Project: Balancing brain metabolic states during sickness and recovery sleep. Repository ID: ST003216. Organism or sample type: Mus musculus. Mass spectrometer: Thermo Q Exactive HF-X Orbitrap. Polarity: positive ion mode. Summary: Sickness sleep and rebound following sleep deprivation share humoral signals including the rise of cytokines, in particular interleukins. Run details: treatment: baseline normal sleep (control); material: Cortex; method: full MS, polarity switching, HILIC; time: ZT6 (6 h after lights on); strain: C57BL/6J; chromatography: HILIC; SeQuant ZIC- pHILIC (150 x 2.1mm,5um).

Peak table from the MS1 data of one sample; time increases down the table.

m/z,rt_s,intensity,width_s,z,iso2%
198.0523,560,2.7e6,8,-,-
455.0639,560,1.4e6,7,-,-
439.1041,560,1.3e6,7,-,-
111.0552,560,1.0e6,8,-,-
175.0713,560,9.4e5,9,-,-
159.0418,560,7.0e5,11,-,-
242.0593,560,6.9e5,9,-,-
646.1733,560,6.3e5,6,-,-
488.3940,560,5.3e5,39,-,-
195.1225,560,4.6e5,14,-,-
184.0434,560,3.1e5,10,-,-
431.1182,561,5.7e6,8,-,-
251.0870,561,5.1e6,8,-,-
214.0110,561,1.8e6,11,-,-
373.0847,561,1.3e6,9,-,-
79.0430,561,9.8e5,11,-,-
320.0363,561,7.3e5,8,-,-
327.2525,561,6.7e5,9,-,-
92.0463,561,5.8e5,8,-,-
355.2836,561,5.4e5,49,-,-
446.1189,561,4.3e5,16,-,-
129.1101,561,3.5e5,9,-,-
183.3491,561,3.3e5,11,-,-
110.0569,562,6.1e6,10,-,-
238.0447,562,3.0e6,10,-,-
83.0603,562,2.3e6,12,-,-
176.0641,562,1.8e6,12,-,-
176.0423,562,1.6e6,10,-,-
158.0293,562,1.5e6,10,-,-
138.0580,562,1.4e6,10,-,-
162.0581,562,9.7e5,9,-,-
323.0015,562,9.7e5,6,-,-
275.0523,562,9.7e5,7,-,-
106.0586,562,8.7e5,6,-,-
516.4252,562,8.1e5,100,-,-
285.1045,562,7.4e5,7,-,-
216.0888,562,5.1e5,7,-,-
359.1208,562,5.0e5,9,-,-
133.5939,562,2.9e5,6,-,-
176.0606,564,5.5e6,6,-,-
134.0416,564,4.4e6,9,-,-
158.0473,564,2.9e6,8,-,-
134.0489,564,2.4e6,8,-,-
210.0872,564,2.3e6,8,-,-
184.0802,564,1.8e6,8,-,-
134.0396,564,1.0e6,11,-,-
106.0471,564,8.3e5,8,-,-
175.3782,564,7.0e5,8,-,-
405.0196,564,5.9e5,4,-,-
310.0082,564,5.7e5,10,-,-
314.1028,564,5.7e5,7,-,-
294.0399,564,5.7e5,6,-,-
150.0760,564,5.5e5,10,-,-
453.0999,564,4.2e5,6,-,-
106.0523,564,4.0e5,6,-,-
168.1228,564,3.6e5,4,-,-
110.0712,565,5.9e6,11,-,-
134.0480,565,3.4e6,6,-,-
134.0421,565,2.5e6,6,-,-
176.0620,565,2.1e6,12,-,-
168.0436,565,1.2e6,9,-,-
181.1082,565,1.2e6,9,-,-
228.1107,565,8.8e5,7,-,-
198.0871,565,7.2e5,8,-,-
164.0843,565,5.8e5,4,-,-
340.0274,565,5.5e5,8,-,-
213.0921,565,3.1e5,37,-,-
171.1127,566,4.7e6,86,1,-
252.1074,566,1.1e6,7,-,-
396.0621,566,6.8e5,6,-,-
176.0752,567,2.3e6,7,-,-
184.0947,567,2.0e6,6,-,-
271.1032,567,7.6e5,7,-,-
114.0605,567,6.7e5,6,-,-
185.1534,567,3.5e5,9,-,-
280.1022,567,3.3e5,7,-,-
325.1057,568,6.3e5,8,-,-
384.0352,568,5.9e5,4,-,-
212.1192,568,5.3e5,9,-,-
166.0974,568,4.8e5,147,-,-
232.0367,568,4.3e5,10,-,-
198.9530,568,3.7e5,11,-,-
149.0597,568,3.3e5,80,-,-
384.1142,569,3.4e6,8,1,-
164.0917,569,1.4e6,8,-,-
248.0527,569,9.6e5,7,-,-
212.0887,569,6.9e5,12,-,-
335.0633,569,6.3e5,9,-,-
212.0696,569,6.1e5,15,-,-
482.1975,569,4.5e5,9,-,-
252.0724,569,3.6e5,8,-,-
116.1433,569,3.1e5,11,-,-
151.0866,569,3.0e5,12,-,-
375.0022,569,2.9e5,6,-,-
194.0844,570,5.5e6,13,-,-
195.0028,570,2.5e6,9,-,-
231.0974,570,2.5e6,9,1,-
278.0631,570,1.8e6,7,-,-
249.0632,570,1.8e6,13,-,-
302.0631,570,1.1e6,8,-,-
